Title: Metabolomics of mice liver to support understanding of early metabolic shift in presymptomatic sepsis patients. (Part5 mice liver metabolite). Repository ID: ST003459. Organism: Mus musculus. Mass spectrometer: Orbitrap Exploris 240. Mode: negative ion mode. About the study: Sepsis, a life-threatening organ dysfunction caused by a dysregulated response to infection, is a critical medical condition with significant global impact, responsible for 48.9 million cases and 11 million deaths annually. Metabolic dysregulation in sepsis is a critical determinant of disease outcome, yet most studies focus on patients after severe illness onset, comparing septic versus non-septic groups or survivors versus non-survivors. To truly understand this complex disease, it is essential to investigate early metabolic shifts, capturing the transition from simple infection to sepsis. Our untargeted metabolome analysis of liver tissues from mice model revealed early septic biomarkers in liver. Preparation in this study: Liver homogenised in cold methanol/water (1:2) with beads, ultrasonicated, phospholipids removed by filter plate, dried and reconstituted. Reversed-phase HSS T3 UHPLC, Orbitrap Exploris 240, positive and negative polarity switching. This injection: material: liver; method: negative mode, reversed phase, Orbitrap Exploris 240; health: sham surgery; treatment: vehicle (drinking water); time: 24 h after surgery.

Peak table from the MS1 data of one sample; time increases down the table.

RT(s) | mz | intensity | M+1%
566 | 393.172 | 3.1e5 | 20
566 | 471.115 | 1.4e5 | -
566 | 461.159 | 1.3e5 | -
566 | 410.162 | 1.0e5 | -
566 | 539.102 | 9.7e4 | -
566 | 607.091 | 7.5e4 | -
566 | 754.740 | 5.7e4 | -
566 | 564.197 | 5.1e4 | -
566 | 457.298 | 4.3e4 | -
566 | 384.874 | 4.2e4 | -
567 | 529.147 | 5.8e4 | -
567 | 512.118 | 4.2e4 | -
567 | 675.078 | 5.7e4 | -
569 | 573.332 | 2.2e5 | 33
569 | 102.933 | 7.7e4 | -
570 | 257.920 | 4.5e4 | -
571 | 219.951 | 1.1e5 | -
571 | 241.914 | 5.4e4 | -
571 | 171.947 | 5.0e4 | -
572 | 617.358 | 1.8e5 | 29
572 | 666.060 | 6.1e4 | -
572 | 200.859 | 1.8e5 | -
572 | 338.874 | 1.4e5 | -
572 | 98.939 | 1.3e5 | -
572 | 515.823 | 1.2e5 | -
572 | 223.901 | 1.2e5 | -
572 | 527.807 | 1.0e5 | -
572 | 83.931 | 6.1e4 | -
572 | 183.856 | 6.0e4 | -
572 | 350.858 | 5.8e4 | -
572 | 262.858 | 5.3e4 | -
572 | 132.923 | 5.1e4 | -
572 | 186.934 | 4.6e4 | -
572 | 176.949 | 4.5e4 | -
572 | 573.789 | 4.3e4 | -
572 | 162.933 | 4.2e4 | -
574 | 102.934 | 8.1e4 | -
574 | 478.777 | 5.5e4 | -
574 | 661.385 | 1.0e5 | -
574 | 538.315 | 6.1e4 | -
574 | 297.925 | 5.0e4 | -
576 | 738.767 | 4.5e4 | -
576 | 539.102 | 4.4e4 | -
576 | 705.411 | 5.1e4 | -
576 | 224.909 | 4.4e4 | -
577 | 172.894 | 6.2e4 | -
578 | 749.436 | 4.5e4 | -
578 | 155.897 | 4.5e4 | -
578 | 462.878 | 8.2e4 | -
581 | 236.879 | 4.7e4 | -
582 | 127.942 | 4.5e4 | -
582 | 223.901 | 1.1e5 | -
582 | 209.923 | 9.0e4 | -
582 | 219.950 | 9.0e4 | -
582 | 624.707 | 5.0e4 | -
582 | 204.897 | 4.5e4 | -
583 | 610.810 | 4.7e4 | -
584 | 102.933 | 5.9e4 | -
584 | 191.932 | 5.3e4 | -
584 | 598.854 | 5.6e4 | -
586 | 219.845 | 4.4e4 | -
586 | 390.873 | 4.3e4 | -
588 | 270.971 | 4.2e4 | -
588 | 219.951 | 1.0e5 | -
588 | 102.933 | 7.7e4 | -
591 | 102.933 | 9.2e4 | -
591 | 349.903 | 5.0e4 | -
591 | 357.922 | 4.8e4 | -
592 | 358.841 | 4.3e4 | -
593 | 219.951 | 9.4e4 | -
594 | 132.923 | 4.8e4 | -
595 | 175.961 | 5.2e4 | -
595 | 178.904 | 4.2e4 | -
598 | 203.074 | 4.3e4 | -
599 | 596.010 | 2.2e5 | 49
599 | 619.016 | 6.2e4 | -
599 | 474.781 | 4.6e4 | -
599 | 203.087 | 6.5e4 | -
600 | 407.187 | 1.1e5 | -
600 | 223.951 | 4.4e4 | -
600 | 231.871 | 4.2e4 | -
601 | 133.907 | 1.6e5 | -
601 | 475.175 | 5.6e4 | -
601 | 485.130 | 5.2e4 | -
601 | 241.914 | 4.9e4 | -
602 | 223.901 | 1.2e5 | -
602 | 341.076 | 7.2e4 | -
602 | 632.319 | 8.0e4 | -
602 | 390.098 | 7.9e4 | -
602 | 424.178 | 4.7e4 | -
603 | 328.098 | 2.6e5 | 22
603 | 500.278 | 1.1e5 | -
603 | 219.951 | 1.0e5 | -
603 | 380.069 | 5.9e4 | -
603 | 102.933 | 7.6e4 | -
603 | 619.767 | 5.0e4 | -
605 | 318.798 | 4.4e4 | -
607 | 624.754 | 4.3e4 | -
607 | 462.879 | 7.6e4 | -
608 | 200.859 | 2.2e5 | -
608 | 515.823 | 1.3e5 | -
608 | 527.808 | 1.0e5 | -
608 | 550.800 | 4.4e4 | -
609 | 349.867 | 5.2e4 | -
610 | 289.895 | 5.9e4 | -
611 | 102.934 | 8.3e4 | -
611 | 219.951 | 1.2e5 | -
611 | 241.914 | 6.8e4 | -
611 | 198.932 | 4.6e4 | -
612 | 657.749 | 5.6e4 | -
612 | 410.812 | 5.3e4 | -
612 | 486.787 | 4.8e4 | -
612 | 260.917 | 4.4e4 | -
617 | 200.859 | 2.3e5 | -
617 | 515.823 | 1.3e5 | -
617 | 527.808 | 6.4e4 | -
617 | 778.711 | 5.3e4 | -
617 | 610.810 | 4.7e4 | -
617 | 624.754 | 4.2e4 | -
619 | 458.862 | 5.5e4 | -
619 | 393.894 | 5.2e4 | -
621 | 147.947 | 5.1e4 | -
622 | 624.707 | 4.3e4 | -
623 | 200.859 | 2.4e5 | -
623 | 98.939 | 1.6e5 | -
623 | 338.874 | 1.4e5 | -
623 | 175.962 | 6.6e4 | -
623 | 673.742 | 5.8e4 | -
623 | 127.942 | 4.8e4 | -
623 | 564.331 | 4.6e4 | -
624 | 309.857 | 4.2e4 | -
625 | 102.933 | 7.2e4 | -
625 | 738.767 | 5.3e4 | -
626 | 474.193 | 5.0e4 | -
626 | 384.874 | 4.7e4 | -
626 | 133.904 | 4.2e4 | -
627 | 101.934 | 3.1e5 | -
627 | 425.258 | 2.2e5 | 22
627 | 515.824 | 1.7e5 | -
627 | 338.874 | 1.5e5 | -
627 | 500.784 | 7.8e4 | -
627 | 132.923 | 7.7e4 | -
627 | 597.790 | 6.1e4 | -
627 | 158.939 | 5.7e4 | -
627 | 561.865 | 5.2e4 | -
627 | 83.931 | 4.6e4 | -
628 | 102.934 | 6.9e4 | -
629 | 462.878 | 7.7e4 | -
629 | 451.808 | 4.2e4 | -
631 | 219.951 | 1.3e5 | -
631 | 121.905 | 6.4e4 | -
631 | 223.901 | 1.3e5 | -
631 | 241.914 | 5.0e4 | -
631 | 417.849 | 4.3e4 | -
632 | 517.779 | 4.2e4 | -
633 | 463.890 | 4.5e4 | -
634 | 214.926 | 4.2e4 | -
635 | 469.284 | 1.6e5 | 22
635 | 216.870 | 4.4e4 | -
636 | 302.874 | 4.5e4 | -
636 | 102.934 | 9.1e4 | -
636 | 590.347 | 7.9e4 | -
638 | 200.859 | 2.2e5 | -
638 | 515.823 | 1.6e5 | -
638 | 527.808 | 9.7e4 | -
638 | 561.865 | 5.6e4 | -
638 | 350.858 | 4.6e4 | -
638 | 426.103 | 4.7e4 | -
640 | 102.934 | 7.5e4 | -
641 | 241.914 | 5.4e4 | -
642 | 134.895 | 7.4e4 | -
642 | 513.311 | 7.1e4 | -
642 | 204.018 | 5.3e4 | -
642 | 407.879 | 4.8e4 | -
643 | 342.854 | 4.7e4 | -
645 | 462.879 | 9.0e4 | -
645 | 747.692 | 4.6e4 | -
646 | 321.211 | 8.7e4 | -
647 | 515.823 | 1.8e5 | -
647 | 338.874 | 1.3e5 | -
647 | 597.790 | 5.7e4 | -
648 | 102.933 | 7.5e4 | -
648 | 270.971 | 5.5e4 | -
648 | 188.888 | 4.4e4 | -
649 | 557.337 | 5.7e4 | -
649 | 89.941 | 4.3e4 | -
650 | 223.901 | 1.2e5 | -
650 | 754.740 | 5.3e4 | -
652 | 346.864 | 4.6e4 | -
652 | 557.871 | 4.4e4 | -
652 | 426.829 | 4.2e4 | -
653 | 474.781 | 4.2e4 | -
654 | 102.934 | 9.2e4 | -
654 | 224.909 | 5.9e4 | -
656 | 544.818 | 4.3e4 | -
658 | 515.823 | 3.3e5 | -
658 | 338.874 | 2.8e5 | -
658 | 115.921 | 2.3e5 | -
658 | 132.923 | 1.8e5 | -
658 | 98.939 | 1.8e5 | -
658 | 527.808 | 1.7e5 | -
658 | 350.858 | 1.3e5 | -
658 | 498.785 | 1.3e5 | -
658 | 158.939 | 1.3e5 | -
658 | 183.856 | 1.2e5 | -
658 | 262.859 | 8.2e4 | -
658 | 202.929 | 6.8e4 | -
658 | 201.866 | 6.8e4 | -
658 | 561.865 | 5.8e4 | -
658 | 136.906 | 4.8e4 | -
660 | 250.884 | 4.9e4 | -
663 | 515.823 | 1.4e5 | -
664 | 566.347 | 9.9e4 | 41
664 | 132.868 | 2.7e5 | -
664 | 266.896 | 4.3e4 | -
666 | 212.921 | 5.6e4 | -
667 | 738.768 | 5.8e4 | -
668 | 102.933 | 7.0e4 | -
669 | 515.824 | 2.7e5 | -
669 | 338.874 | 2.0e5 | -
669 | 527.807 | 1.7e5 | -
669 | 132.923 | 1.2e5 | -
669 | 500.785 | 1.2e5 | -
669 | 350.858 | 8.2e4 | -
669 | 597.791 | 7.8e4 | -
669 | 175.962 | 7.4e4 | -
669 | 410.812 | 6.3e4 | -
669 | 127.942 | 5.7e4 | -
669 | 583.811 | 5.0e4 | -
669 | 357.922 | 4.5e4 | -
671 | 672.780 | 4.2e4 | -
671 | 174.926 | 4.6e4 | -
672 | 102.933 | 7.6e4 | -
673 | 557.871 | 4.5e4 | -
676 | 223.901 | 1.2e5 | -
676 | 518.831 | 4.6e4 | -
676 | 624.754 | 4.3e4 | -
677 | 515.824 | 2.8e5 | 10
677 | 132.923 | 1.9e5 | -
677 | 527.808 | 1.7e5 | -
677 | 338.874 | 1.7e5 | -
677 | 145.923 | 9.3e4 | -
677 | 158.939 | 8.4e4 | -
677 | 597.790 | 6.7e4 | -
677 | 114.949 | 6.3e4 | -
677 | 202.929 | 5.8e4 | -
679 | 738.767 | 5.3e4 | -
680 | 102.934 | 7.1e4 | -
682 | 367.877 | 4.3e4 | -
682 | 556.720 | 4.2e4 | -
683 | 200.859 | 2.5e5 | -
683 | 219.951 | 1.3e5 | -
683 | 660.710 | 8.4e4 | -
683 | 500.784 | 6.1e4 | -
683 | 83.931 | 4.6e4 | -
683 | 308.864 | 4.2e4 | -
684 | 102.934 | 7.2e4 | -
686 | 358.841 | 5.1e4 | -
687 | 223.901 | 1.1e5 | -
688 | 209.919 | 4.7e4 | -
692 | 200.859 | 2.8e5 | -
692 | 515.823 | 1.7e5 | -
692 | 527.808 | 1.2e5 | -
692 | 223.951 | 5.4e4 | -
692 | 451.808 | 4.7e4 | -
692 | 372.901 | 4.2e4 | -
693 | 133.907 | 1.8e5 | -
693 | 597.790 | 4.3e4 | -
694 | 672.780 | 4.4e4 | -
702 | 350.858 | 6.5e4 | -
702 | 561.865 | 5.9e4 | -
702 | 669.749 | 4.3e4 | -
704 | 670.029 | 6.6e4 | 59
704 | 342.854 | 4.3e4 | -
705 | 680.058 | 1.1e5 | 62
706 | 318.798 | 4.6e4 | -
706 | 199.887 | 4.4e4 | -
707 | 754.740 | 4.8e4 | -
707 | 518.831 | 4.2e4 | -
708 | 104.929 | 4.2e4 | -
710 | 557.871 | 4.7e4 | -
711 | 212.921 | 5.5e4 | -
712 | 223.901 | 1.2e5 | -
712 | 241.914 | 5.9e4 | -
712 | 121.923 | 4.5e4 | -
712 | 358.841 | 4.4e4 | -
712 | 175.962 | 6.5e4 | -
715 | 793.690 | 4.5e4 | -
715 | 308.864 | 4.2e4 | -
716 | 338.874 | 1.8e5 | -
716 | 515.823 | 1.7e5 | -
716 | 114.918 | 1.5e5 | -
716 | 527.808 | 1.0e5 | -
716 | 597.790 | 5.1e4 | -
716 | 561.865 | 4.7e4 | -
717 | 219.951 | 1.4e5 | -
717 | 102.934 | 6.3e4 | -
721 | 146.884 | 4.5e4 | -
721 | 550.800 | 4.4e4 | -
721 | 83.931 | 4.3e4 | -
721 | 223.901 | 1.5e5 | -
721 | 262.858 | 4.3e4 | -
722 | 462.879 | 8.6e4 | -
722 | 356.130 | 5.5e4 | -
728 | 294.880 | 4.7e4 | -
729 | 102.933 | 7.5e4 | -
729 | 557.871 | 4.3e4 | -
731 | 515.823 | 2.2e5 | 16
731 | 115.921 | 2.1e5 | -
731 | 338.874 | 1.7e5 | -
731 | 98.939 | 1.4e5 | -
731 | 660.711 | 1.3e5 | -
731 | 183.856 | 1.1e5 | -
731 | 500.785 | 7.9e4 | -
731 | 158.939 | 6.9e4 | -
731 | 202.929 | 5.3e4 | -
732 | 410.812 | 5.4e4 | -
733 | 102.934 | 7.0e4 | -
736 | 200.859 | 1.9e5 | -
736 | 223.901 | 1.4e5 | -
736 | 271.874 | 4.8e4 | -
736 | 147.947 | 4.6e4 | -
737 | 172.894 | 5.1e4 | -
737 | 274.960 | 4.4e4 | -
739 | 178.904 | 4.4e4 | -
739 | 251.938 | 4.3e4 | -
743 | 604.793 | 5.5e4 | -
743 | 162.934 | 4.4e4 | -
744 | 515.823 | 1.5e5 | -
744 | 500.784 | 6.3e4 | -
744 | 83.931 | 5.5e4 | -
744 | 147.947 | 5.1e4 | -
744 | 561.865 | 4.3e4 | -
745 | 474.193 | 8.9e4 | -
745 | 454.135 | 6.1e4 | -
745 | 304.915 | 4.2e4 | -
745 | 464.164 | 8.9e4 | -
745 | 241.914 | 4.8e4 | -
746 | 426.829 | 4.2e4 | -
746 | 357.922 | 4.2e4 | -
749 | 233.890 | 4.8e4 | -
750 | 390.873 | 4.4e4 | -
750 | 187.889 | 5.1e4 | -
750 | 478.777 | 4.8e4 | -
750 | 184.890 | 4.5e4 | -
750 | 250.884 | 4.2e4 | -
752 | 102.934 | 8.2e4 | -
752 | 327.831 | 4.7e4 | -
752 | 611.717 | 4.6e4 | -
752 | 489.826 | 4.9e4 | -
753 | 219.845 | 5.0e4 | -
753 | 598.854 | 4.2e4 | -
754 | 141.936 | 4.3e4 | -
754 | 747.692 | 4.6e4 | -
756 | 200.859 | 2.1e5 | -
756 | 241.914 | 6.1e4 | -
757 | 678.796 | 4.8e4 | -
758 | 519.778 | 4.5e4 | -
759 | 342.854 | 4.4e4 | -
759 | 146.884 | 4.2e4 | -
760 | 102.934 | 7.5e4 | -
760 | 223.901 | 8.8e4 | -
760 | 754.740 | 5.4e4 | -
761 | 104.929 | 4.2e4 | -
762 | 462.878 | 7.9e4 | -
762 | 257.920 | 4.4e4 | -
764 | 188.888 | 4.7e4 | -
764 | 325.907 | 4.3e4 | -
765 | 223.901 | 1.2e5 | -
765 | 308.864 | 4.3e4 | -
771 | 515.823 | 1.5e5 | -
771 | 527.808 | 8.7e4 | -
771 | 262.858 | 5.0e4 | -
771 | 114.949 | 4.7e4 | -
772 | 223.901 | 1.2e5 | -
773 | 102.934 | 7.8e4 | -
773 | 414.851 | 4.7e4 | -
773 | 619.767 | 4.4e4 | -
773 | 266.896 | 4.7e4 | -
773 | 162.934 | 4.4e4 | -
774 | 463.891 | 5.2e4 | -
774 | 216.871 | 4.7e4 | -
774 | 350.858 | 4.4e4 | -
775 | 212.921 | 5.4e4 | -
775 | 102.933 | 7.6e4 | -
777 | 462.878 | 7.3e4 | -
779 | 515.823 | 2.5e5 | -
779 | 223.902 | 1.5e5 | -
779 | 527.807 | 1.4e5 | -
779 | 500.785 | 7.5e4 | -
779 | 597.790 | 6.9e4 | -
779 | 259.872 | 4.4e4 | -
780 | 477.141 | 9.3e4 | -
780 | 102.934 | 7.6e4 | -
780 | 536.166 | 7.1e4 | -
780 | 429.266 | 5.6e4 | -
781 | 454.135 | 3.3e5 | 28
781 | 464.164 | 2.6e5 | 24
781 | 766.054 | 8.3e4 | 35
781 | 487.170 | 6.5e4 | -
